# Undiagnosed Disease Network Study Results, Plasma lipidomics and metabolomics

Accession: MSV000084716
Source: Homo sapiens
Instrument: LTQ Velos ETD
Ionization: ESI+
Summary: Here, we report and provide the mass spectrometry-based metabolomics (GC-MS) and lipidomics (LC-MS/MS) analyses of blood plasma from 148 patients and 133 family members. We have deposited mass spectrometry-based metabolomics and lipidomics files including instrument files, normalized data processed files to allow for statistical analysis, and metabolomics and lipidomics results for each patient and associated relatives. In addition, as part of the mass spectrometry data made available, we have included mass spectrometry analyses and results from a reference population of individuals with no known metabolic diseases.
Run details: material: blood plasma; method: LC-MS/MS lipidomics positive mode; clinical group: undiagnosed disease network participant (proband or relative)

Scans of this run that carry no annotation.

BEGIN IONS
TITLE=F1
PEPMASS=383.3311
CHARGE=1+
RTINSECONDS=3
81.0884 99
107.1228 67
157.1699 216
161.0984 83
163.0736 151
199.1438 103
215.2185 70
229.1662 101
257.1978 67
295.0571 75
298.1258 64
298.9603 83
301.0270 146
323.0824 121
325.2732 255
338.8431 111
365.3637 999
366.1991 117
END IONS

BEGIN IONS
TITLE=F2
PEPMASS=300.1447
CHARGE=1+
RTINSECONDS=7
123.1005 64
129.0923 41
186.1919 139
217.1786 112
229.0371 44
232.2480 41
237.0403 30
242.0280 147
247.2557 139
264.2269 182
282.1751 999
283.2236 918
END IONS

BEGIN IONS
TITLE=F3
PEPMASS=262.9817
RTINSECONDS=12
105.0078 136
129.0174 70
132.0959 999
151.1683 32
165.0787 88
181.0890 43
203.0671 38
205.2148 31
245.1316 457
END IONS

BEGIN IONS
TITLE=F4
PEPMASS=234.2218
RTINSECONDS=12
128.9535 269
234.2217 999
END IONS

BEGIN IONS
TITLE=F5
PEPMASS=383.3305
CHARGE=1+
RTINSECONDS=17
132.9690 60
135.0347 66
157.0127 91
159.0858 71
163.1588 93
175.0489 65
177.1083 63
185.0637 62
225.1214 106
239.0669 82
243.0577 65
247.2919 269
255.1851 72
285.1394 108
300.9525 123
323.1234 111
365.2005 999
366.1598 176
END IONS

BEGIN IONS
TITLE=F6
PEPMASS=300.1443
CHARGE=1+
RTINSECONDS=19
123.0313 133
128.0073 84
157.1717 70
206.0186 78
212.8131 85
214.9583 74
225.1012 149
226.2224 190
227.2505 64
228.9721 97
239.8693 151
240.9650 500
256.1930 76
257.7697 69
264.0483 107
272.3171 63
282.1986 999
283.1732 844
END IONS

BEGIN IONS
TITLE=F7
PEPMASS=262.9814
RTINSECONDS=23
105.0233 234
129.0182 37
132.0681 999
135.1542 66
165.0010 63
179.2190 32
180.9428 99
195.1282 41
203.1470 35
217.2274 99
227.0984 34
235.1139 30
244.2419 66
245.2733 381
246.1167 35
END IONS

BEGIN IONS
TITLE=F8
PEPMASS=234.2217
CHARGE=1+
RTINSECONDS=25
128.9536 247
164.1438 8
234.2218 999
END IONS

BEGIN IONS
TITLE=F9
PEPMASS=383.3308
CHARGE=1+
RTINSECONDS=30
95.1022 56
157.1855 134
163.1498 69
165.1562 48
187.2064 49
191.2151 52
247.2731 178
271.2956 79
285.2153 133
292.7832 58
296.9362 48
299.2129 82
301.0394 77
323.0022 130
325.1293 92
339.1685 59
365.2513 999
366.3310 102
END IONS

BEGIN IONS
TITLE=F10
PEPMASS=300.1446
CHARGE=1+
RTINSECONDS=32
114.1096 65
134.0239 103
156.9785 83
169.1958 68
186.0264 70
190.0901 74
215.0367 384
217.8994 159
240.1498 440
241.1684 421
241.9572 147
255.2204 72
256.1817 110
257.0521 148
258.1132 293
268.2806 125
282.1492 999
283.1646 630
END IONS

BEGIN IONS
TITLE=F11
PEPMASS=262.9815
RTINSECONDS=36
105.0619 128
132.0435 999
141.1193 31
155.1762 31
164.9337 68
178.2311 36
181.0287 32
205.0918 31
217.0667 39
245.1351 317
246.0881 51
255.0487 43
END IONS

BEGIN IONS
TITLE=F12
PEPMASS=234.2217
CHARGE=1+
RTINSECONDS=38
128.9535 277
164.1437 9
234.2217 999
END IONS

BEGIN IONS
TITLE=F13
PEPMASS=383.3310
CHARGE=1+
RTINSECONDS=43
137.1370 66
157.1400 62
159.1583 44
163.2072 90
175.2077 78
201.0262 45
239.2332 67
247.2751 219
285.3541 117
287.2174 45
298.9107 60
301.1343 104
322.9714 112
325.0901 67
327.1886 46
337.2626 43
365.2848 999
366.2998 104
END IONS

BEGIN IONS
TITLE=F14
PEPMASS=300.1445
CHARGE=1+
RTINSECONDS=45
158.1619 52
162.2015 67
168.1588 432
185.0925 171
200.2514 112
218.9206 83
240.1580 268
240.9612 169
242.2314 45
242.9810 122
255.2907 130
257.2900 110
258.1975 127
258.9449 44
268.1654 112
273.0662 117
282.2596 481
283.1922 999
END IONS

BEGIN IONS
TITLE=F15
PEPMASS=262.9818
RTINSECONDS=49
105.0146 396
123.0400 32
132.0594 999
146.1557 36
161.1811 36
165.0827 87
180.9461 87
203.0962 144
207.0850 32
217.1171 84
221.0435 44
227.2675 38
241.8119 41
245.0738 375
END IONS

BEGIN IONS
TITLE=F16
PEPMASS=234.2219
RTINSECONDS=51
128.9536 260
234.2218 999
END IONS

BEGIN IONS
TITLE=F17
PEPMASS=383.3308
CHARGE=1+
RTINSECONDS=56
157.0739 94
163.0789 156
175.0980 87
191.2171 56
199.1601 68
201.1570 76
219.1315 73
239.2205 76
257.2371 78
271.1649 62
287.1265 50
299.2409 80
301.0643 90
323.1202 130
325.1386 194
337.2728 94
365.3040 999
366.2857 84
END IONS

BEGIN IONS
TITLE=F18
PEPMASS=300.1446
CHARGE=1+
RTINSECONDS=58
85.0885 149
139.1854 100
155.0942 72
168.0880 60
178.9196 71
197.2432 85
204.1021 41
205.0385 75
218.9311 63
224.1729 91
240.9981 206
242.1738 132
256.1041 60
264.2233 150
279.2531 121
282.2924 999
283.2217 903
290.7337 45
END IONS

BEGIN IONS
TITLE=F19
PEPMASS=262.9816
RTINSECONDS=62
104.9746 300
128.9453 43
132.0432 999
135.1370 30
164.9826 191
180.9814 122
203.0874 45
205.1118 41
217.2600 55
219.2456 36
221.0713 68
221.9187 79
227.0384 43
235.1914 38
245.1185 340
END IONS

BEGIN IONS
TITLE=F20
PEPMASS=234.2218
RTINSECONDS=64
128.9536 263
234.2218 999
END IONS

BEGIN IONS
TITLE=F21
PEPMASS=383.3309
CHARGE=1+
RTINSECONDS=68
107.0539 50
109.0818 51
149.1293 84
157.0957 79
163.1377 123
177.2134 54
211.1581 69
247.2914 132
253.0995 92
267.2157 57
285.1284 52
300.9482 68
323.0053 208
325.0310 67
339.1458 65
355.3836 79
365.3516 999
366.2007 72
END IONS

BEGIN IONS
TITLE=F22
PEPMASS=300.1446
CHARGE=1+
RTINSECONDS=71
139.1320 97
157.2024 390
211.1864 112
212.1218 104
213.1796 158
217.8470 208
218.7671 249
223.0939 78
232.9304 88
242.1841 303
245.1638 225
247.0675 226
254.0264 316
258.2864 106
264.9336 111
268.2860 82
277.9965 249
283.2371 999
END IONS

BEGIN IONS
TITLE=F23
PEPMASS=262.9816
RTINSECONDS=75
105.0650 254
128.9887 41
132.0967 999
149.1375 38
164.9501 54
171.0956 40
180.1838 47
203.0677 55
217.1558 86
245.1989 491
END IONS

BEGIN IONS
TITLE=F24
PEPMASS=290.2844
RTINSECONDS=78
112.1255 135
127.0216 50
128.9868 153
192.0993 89
194.2433 39
203.2594 62
205.0609 256
209.2465 92
227.2145 41
231.0727 69
232.1238 154
232.9705 179
246.9104 198
260.9703 54
262.0913 64
271.8165 51
273.1310 999
274.2204 42
END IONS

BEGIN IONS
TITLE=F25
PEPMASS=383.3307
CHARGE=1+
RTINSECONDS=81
108.9637 66
123.0851 66
135.0633 56
156.9954 77
159.0958 63
163.0479 68
233.0672 54
247.0901 170
253.2289 74
271.2191 78
285.3178 82
300.9728 89
323.1381 133
324.1027 61
327.3316 64
355.2382 66
365.2004 999
366.2466 81
END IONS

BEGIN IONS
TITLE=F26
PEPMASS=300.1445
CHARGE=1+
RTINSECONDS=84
115.0510 107
168.0680 63
181.1283 72
182.0140 100
202.1909 194
212.0651 94
214.9646 119
216.2585 129
226.1613 85
240.2106 179
241.0869 113
242.1106 122
244.2791 66
259.1273 85
268.1596 154
277.0515 163
282.2465 438
283.1848 999
END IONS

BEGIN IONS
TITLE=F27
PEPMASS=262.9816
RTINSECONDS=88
105.1090 225
129.0847 52
132.1016 999
132.9503 83
149.1688 39
150.0472 47
181.0815 73
217.1839 45
219.1824 71
245.2506 481
END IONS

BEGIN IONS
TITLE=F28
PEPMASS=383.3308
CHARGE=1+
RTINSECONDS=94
143.0258 64
145.0925 105
157.1513 120
163.0566 194
173.2023 64
191.1389 70
213.1792 65
239.2528 65
247.2826 141
295.1426 81
297.9545 89
298.9256 64
300.9614 85
322.9986 200
323.8909 154
339.2215 72
365.3008 999
366.2962 96
END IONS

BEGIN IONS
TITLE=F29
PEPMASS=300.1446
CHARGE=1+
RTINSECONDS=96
156.9362 38
163.1513 38
168.1842 160
179.1906 51
202.9504 66
212.7606 36
215.1549 73
219.2038 38
230.2910 39
238.1701 184
242.1166 181
254.3112 48
258.9000 32
263.2745 57
265.2855 131
282.3302 999
283.2215 306
END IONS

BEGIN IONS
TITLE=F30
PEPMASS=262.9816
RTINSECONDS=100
105.0680 327
129.0324 66
132.0956 999
175.1753 45
181.0411 44
203.1765 53
205.1162 55
245.2161 670
END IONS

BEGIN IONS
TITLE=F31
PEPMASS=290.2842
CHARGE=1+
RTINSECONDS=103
106.1447 36
119.0502 60
128.9662 97
191.0269 31
204.9638 113
209.1965 52
219.1881 38
222.2140 44
227.1709 154
230.1369 76
231.2257 124
233.0995 111
234.0848 91
248.0304 40
268.0716 36
272.3379 308
273.1936 999
274.1172 82
END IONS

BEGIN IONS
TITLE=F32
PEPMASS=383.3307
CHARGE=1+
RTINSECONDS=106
107.0732 55
175.1542 77
179.1865 48
201.2400 46
213.1549 41
229.2161 58
239.2513 39
247.2368 90
253.2838 44
283.3022 34
301.0577 102
323.0705 55
347.2655 37
353.1693 71
355.3878 68
365.3648 999
366.3880 134
383.3279 805
END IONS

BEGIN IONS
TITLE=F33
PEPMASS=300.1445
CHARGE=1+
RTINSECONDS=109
78.9311 47
109.0383 100
168.1632 76
183.0834 82
196.9203 64
200.0460 103
210.2167 122
239.1173 160
240.2197 105
242.0061 58
242.9438 113
244.2378 68
256.2029 118
262.9177 287
264.2380 58
282.2005 999
283.2126 572
300.1414 72
END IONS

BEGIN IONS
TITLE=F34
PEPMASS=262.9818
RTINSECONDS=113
105.0434 325
132.1697 999
165.0134 62
180.9399 102
204.8839 30
207.2402 35
221.9857 73
235.2875 43
239.7617 31
244.1533 58
245.2016 461
246.0254 36
END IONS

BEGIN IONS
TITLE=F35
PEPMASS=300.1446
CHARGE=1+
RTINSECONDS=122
171.9142 89
191.1995 115
212.1732 105
214.9586 112
218.2303 41
219.0225 66
240.1651 236
241.2653 495
242.2178 152
254.2233 260
271.0068 159
272.2801 57
273.2331 81
275.0948 86
282.2389 999
283.1447 962
284.2474 186
END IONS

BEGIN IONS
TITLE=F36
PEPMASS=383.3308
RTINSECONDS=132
123.1309 32
157.1994 109
191.2086 35
201.2013 41
239.1702 43
247.2634 80
253.3152 33
284.8949 999
323.0321 60
324.9932 49
347.0916 36
355.4292 53
365.2269 673
374.8311 54
383.3300 653
END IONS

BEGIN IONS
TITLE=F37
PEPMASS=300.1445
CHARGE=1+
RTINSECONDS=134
117.0695 79
168.0443 126
180.9767 164
182.1339 71
212.1953 92
212.9652 91
215.1001 88
218.0804 60
241.0312 127
254.1792 212
255.1655 219
257.1949 128
258.8246 296
263.0320 96
272.2052 62
282.1541 643
283.1293 999
291.2675 125
END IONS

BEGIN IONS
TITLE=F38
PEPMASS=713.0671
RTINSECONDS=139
439.4055 143
483.4889 143
545.1356 129
562.2462 168
563.0185 136
571.1734 155
580.5354 120
581.3553 123
593.1754 140
607.0784 223
615.2144 239
655.3159 247
669.1556 178
680.3286 291
681.3199 999
694.4092 167
695.3826 854
696.1744 260
END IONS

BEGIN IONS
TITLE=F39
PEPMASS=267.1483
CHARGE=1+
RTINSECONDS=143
191.0906 269
192.0941 207
198.9562 168
205.8305 194
206.1294 172
207.1040 253
208.2177 143
220.1158 999
221.1222 981
249.1821 295
END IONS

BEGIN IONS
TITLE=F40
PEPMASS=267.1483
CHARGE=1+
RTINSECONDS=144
117.1069 999
161.1380 48
169.2055 71
209.2178 87
220.2702 61
223.1584 36
225.2077 41
226.2694 38
235.2642 69
239.1550 132
248.2337 116
249.1701 642
250.1318 54
251.1818 36
END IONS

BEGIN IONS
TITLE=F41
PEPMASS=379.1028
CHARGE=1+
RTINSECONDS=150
165.0872 37
249.2034 40
253.2128 33
263.1620 37
287.3048 57
291.0684 61
292.0503 69
309.1212 30
319.0647 107
321.0016 999
343.0948 39
346.1359 30
347.1096 185
360.4471 49
361.3118 266
362.2588 32
363.1338 42
370.6992 352
END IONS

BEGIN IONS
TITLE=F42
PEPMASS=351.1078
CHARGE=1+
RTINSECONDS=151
170.9883 195
193.1786 143
210.0238 603
211.1595 526
218.1770 134
238.0940 194
254.3038 143
263.2080 130
269.0592 281
277.3011 297
291.2304 180
292.1746 279
305.3273 370
309.3332 158
315.2898 316
319.1398 211
323.2668 248
333.3583 999
END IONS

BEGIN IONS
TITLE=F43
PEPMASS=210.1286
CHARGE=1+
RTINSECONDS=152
191.1529 285
192.1225 999
193.1388 443
END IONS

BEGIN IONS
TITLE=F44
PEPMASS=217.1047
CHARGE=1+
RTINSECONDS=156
101.0578 100
125.1160 409
133.1735 180
144.0893 234
147.1796 83
155.1883 471
157.9126 999
161.1925 343
173.0240 330
175.0973 431
181.1670 153
185.1797 156
END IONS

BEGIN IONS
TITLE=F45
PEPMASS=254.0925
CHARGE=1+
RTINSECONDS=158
89.1232 63
132.1140 98
149.0887 137
172.0260 999
172.9852 111
183.9694 69
187.0079 103
193.1415 60
195.2262 511
208.2285 112
209.1541 84
212.0665 94
218.2034 131
219.1705 171
222.1779 78
224.9107 77
236.1560 601
237.1926 635
END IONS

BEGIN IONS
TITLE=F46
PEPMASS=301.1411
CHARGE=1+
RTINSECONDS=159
111.1175 38
128.9539 81
136.9500 40
139.1121 48
219.0965 47
241.0974 90
241.1430 99
245.0787 100
255.1130 999
272.1476 50
283.1084 202
END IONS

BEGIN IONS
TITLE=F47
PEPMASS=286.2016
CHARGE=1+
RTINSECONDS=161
85.0432 222
125.0147 43
204.1458 171
227.1067 999
END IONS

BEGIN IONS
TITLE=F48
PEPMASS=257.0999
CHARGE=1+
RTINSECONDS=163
111.1345 61
117.0148 340
139.1411 63
142.0924 227
150.1738 77
159.0510 999
165.1338 138
176.2011 63
183.2232 87
212.1416 60
214.2319 56
215.1803 66
221.2250 76
225.1721 132
228.1407 73
229.1673 99
240.1519 115
243.0381 90
END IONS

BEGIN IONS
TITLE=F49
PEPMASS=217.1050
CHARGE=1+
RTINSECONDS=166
86.0111 91
101.0857 433
119.1054 221
123.1037 115
133.0445 652
143.0406 129
154.9177 238
156.8941 532
158.8089 126
161.1504 253
171.1421 408
175.1481 137
189.2419 299
200.2162 999
END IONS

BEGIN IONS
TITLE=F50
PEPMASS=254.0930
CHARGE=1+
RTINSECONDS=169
125.0339 56
128.9686 57
147.0519 62
149.0496 80
151.1420 65
187.0471 47
194.1422 230
195.1397 139
196.1437 102
207.2018 115
208.0841 75
209.2262 57
216.1746 171
222.1008 167
225.1152 54
226.1530 54
236.1330 999
237.1568 432
END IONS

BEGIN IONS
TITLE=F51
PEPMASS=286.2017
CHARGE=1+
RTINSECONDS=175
85.0724 233
125.1062 38
129.0073 80
145.1193 78
177.0605 44
196.9855 35
204.1494 103
204.8800 63
212.2226 34
224.2853 34
227.1304 999
241.2105 31
268.1982 271
269.1584 428
END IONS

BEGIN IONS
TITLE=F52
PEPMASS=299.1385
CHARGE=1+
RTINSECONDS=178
165.1125 94
169.0927 78
199.0678 284
211.2089 157
225.1768 266
229.1781 101
239.2336 282
253.1614 228
254.1629 130
255.2207 88
258.2756 111
263.2352 175
264.1249 105
267.1728 107
271.0879 403
281.1769 999
282.3525 150
284.0182 204
END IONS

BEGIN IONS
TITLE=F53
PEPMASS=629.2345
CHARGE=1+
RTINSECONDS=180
331.0567 999
332.0947 49
343.0348 374
END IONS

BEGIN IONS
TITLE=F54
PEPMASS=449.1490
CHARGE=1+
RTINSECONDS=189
128.9539 47
260.9927 121
337.0238 531
393.0860 999
449.1477 194
END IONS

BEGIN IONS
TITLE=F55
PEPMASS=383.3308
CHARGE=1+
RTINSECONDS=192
157.1351 62
163.1347 171
191.2147 62
247.2679 114
253.2756 126
271.2429 130
299.2008 114
301.1044 64
322.9978 184
323.9420 57
325.2492 96
337.2842 58
339.3004 61
347.3798 58
351.2297 137
355.2986 137
365.3402 999
366.2285 115
END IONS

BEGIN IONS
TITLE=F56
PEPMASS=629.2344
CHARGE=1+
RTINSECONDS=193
184.1812 34
312.1784 64
331.0695 999
332.1356 105
343.0580 476
344.2126 55
371.2437 43
512.3068 57
543.7228 53
544.4608 105
546.9841 125
547.9105 56
569.1846 159
571.2386 138
585.4710 58
597.4261 78
610.6494 91
611.4203 187
END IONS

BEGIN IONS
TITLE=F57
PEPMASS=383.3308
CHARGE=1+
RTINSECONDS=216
107.1353 70
133.1316 45
149.1812 62
156.8890 100
161.1498 66
177.1841 44
239.2279 48
257.3055 87
271.1597 125
285.2700 71
295.2324 88
299.1575 129
322.9991 158
325.1147 121
327.2212 58
357.0914 52
365.2655 999
366.3442 157
END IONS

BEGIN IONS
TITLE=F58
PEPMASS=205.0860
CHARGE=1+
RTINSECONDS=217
162.9285 31
163.0318 39
164.0402 999
164.9207 288
165.0440 32
178.9607 68
187.1487 47
END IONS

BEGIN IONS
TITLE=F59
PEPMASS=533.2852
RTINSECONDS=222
277.2335 72
357.1160 151
419.3484 101
431.2791 79
443.2279 160
447.8123 94
449.0031 95
451.0253 264
469.2802 569
473.0753 342
475.1814 209
479.2301 96
497.0590 116
500.1631 121
501.2787 838
515.2197 999
516.2816 429
524.6310 223
END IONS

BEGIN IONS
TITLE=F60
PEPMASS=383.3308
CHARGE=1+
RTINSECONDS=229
107.0304 59
159.1204 56
163.1542 92
175.1693 54
213.2667 43
219.1884 54
247.2062 104
271.1548 81
281.2585 53
291.2626 53
299.1201 69
307.2196 44
323.1385 72
325.2944 103
327.1947 106
355.3912 82
365.3031 999
366.3542 77
END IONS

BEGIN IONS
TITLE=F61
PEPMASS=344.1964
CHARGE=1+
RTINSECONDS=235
104.9923 999
124.1421 158
128.9538 427
176.0971 147
176.1999 128
262.8985 659
262.9810 851
274.0527 164
280.9105 298
284.1931 474
285.2088 650
297.1234 242
END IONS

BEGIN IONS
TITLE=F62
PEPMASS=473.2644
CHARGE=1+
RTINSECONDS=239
198.9892 154
357.3309 56
359.2855 52
361.2860 61
377.3679 77
385.3483 57
391.1775 197
409.3321 51
413.2519 255
415.2896 135
417.1913 275
419.3857 96
427.3388 130
429.2670 102
431.2698 75
437.2532 922
454.2069 145
455.3173 999
END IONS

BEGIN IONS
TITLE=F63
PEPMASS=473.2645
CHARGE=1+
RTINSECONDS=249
165.0992 66
267.0967 57
305.3555 67
341.2700 55
385.3057 110
392.0373 83
403.1194 56
411.3112 96
412.9874 184
415.2039 379
416.1614 190
417.1741 503
419.4202 194
429.0495 125
437.2768 999
447.7377 57
454.2469 83
455.4366 472
END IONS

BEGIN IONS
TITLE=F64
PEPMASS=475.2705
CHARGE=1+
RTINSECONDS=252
341.2667 75
357.1642 171
363.1924 146
392.9193 234
415.1028 593
416.1582 483
417.1541 289
417.9293 81
419.1085 181
421.4669 136
431.0851 188
437.1955 208
438.3105 83
439.2717 447
448.9009 106
456.1835 109
457.2557 999
458.2007 166
END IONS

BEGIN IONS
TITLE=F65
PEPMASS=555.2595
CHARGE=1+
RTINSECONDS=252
133.9815 280
147.0959 270
164.9224 357
197.0578 887
238.8970 293
239.0474 742
264.2685 673
274.0469 285
301.1606 431
318.0880 277
390.0536 299
401.2044 999
419.2196 725
423.0005 995
480.5612 337
497.2458 368
525.0835 465
537.5701 692
END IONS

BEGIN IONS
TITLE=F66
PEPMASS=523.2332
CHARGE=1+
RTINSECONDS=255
264.3013 45
403.2782 58
405.1245 82
406.9985 64
435.0336 49
438.0481 91
438.8770 45
461.2416 40
463.3414 207
465.1337 999
467.2901 60
485.3066 110
486.7650 43
487.4498 43
496.9154 80
504.5405 548
505.5192 462
517.5730 65
END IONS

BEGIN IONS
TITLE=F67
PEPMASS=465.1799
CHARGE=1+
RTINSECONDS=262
387.2005 372
408.2212 53
409.1606 999
433.1683 603
END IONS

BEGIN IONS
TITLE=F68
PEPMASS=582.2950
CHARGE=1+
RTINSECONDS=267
195.0415 318
313.1204 49
369.1824 141
439.1275 785
495.1903 999
END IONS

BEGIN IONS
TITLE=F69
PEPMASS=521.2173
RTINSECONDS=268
111.1036 47
114.0580 41
194.0608 41
252.2693 66
264.2688 720
265.2729 189
280.2634 356
281.2677 59
282.2777 167
292.3440 51
349.6629 48
409.1755 57
417.1287 53
450.3357 55
502.4977 999
503.5005 458
END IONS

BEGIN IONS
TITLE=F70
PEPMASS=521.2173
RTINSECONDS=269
264.1999 223
265.2347 78
280.2049 58
391.9953 40
461.0861 39
485.2204 35
502.4323 999
503.4477 553
END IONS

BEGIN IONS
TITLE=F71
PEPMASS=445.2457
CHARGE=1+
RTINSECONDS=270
299.2030 40
311.2734 80
317.2631 31
329.2730 74
362.9207 160
369.3033 30
384.4598 61
385.2706 152
386.9713 54
398.3783 32
399.3664 97
401.2148 73
409.3888 225
417.3525 38
426.3847 62
427.3057 999
428.2883 122
429.1426 327
END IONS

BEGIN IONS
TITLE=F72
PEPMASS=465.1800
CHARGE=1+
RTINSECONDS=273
331.1353 42
387.1895 621
408.1779 64
409.1358 906
433.1545 999
447.2632 59
END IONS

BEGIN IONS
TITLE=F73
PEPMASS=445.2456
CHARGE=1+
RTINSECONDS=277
180.1617 96
259.2538 125
315.2981 79
317.2206 82
327.2483 107
329.3574 274
362.9774 492
381.2700 204
386.3531 148
387.1379 156
388.4232 90
391.2630 92
399.4880 210
409.3768 354
413.2678 158
417.1787 136
427.2539 999
429.0473 389
END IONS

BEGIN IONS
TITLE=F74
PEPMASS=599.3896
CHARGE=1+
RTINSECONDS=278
166.1086 49
184.1066 539
216.0500 228
298.1394 999
302.1325 96
385.2266 192
459.3393 47
467.3304 136
499.2652 437
517.0872 49
539.0912 100
581.3032 49
END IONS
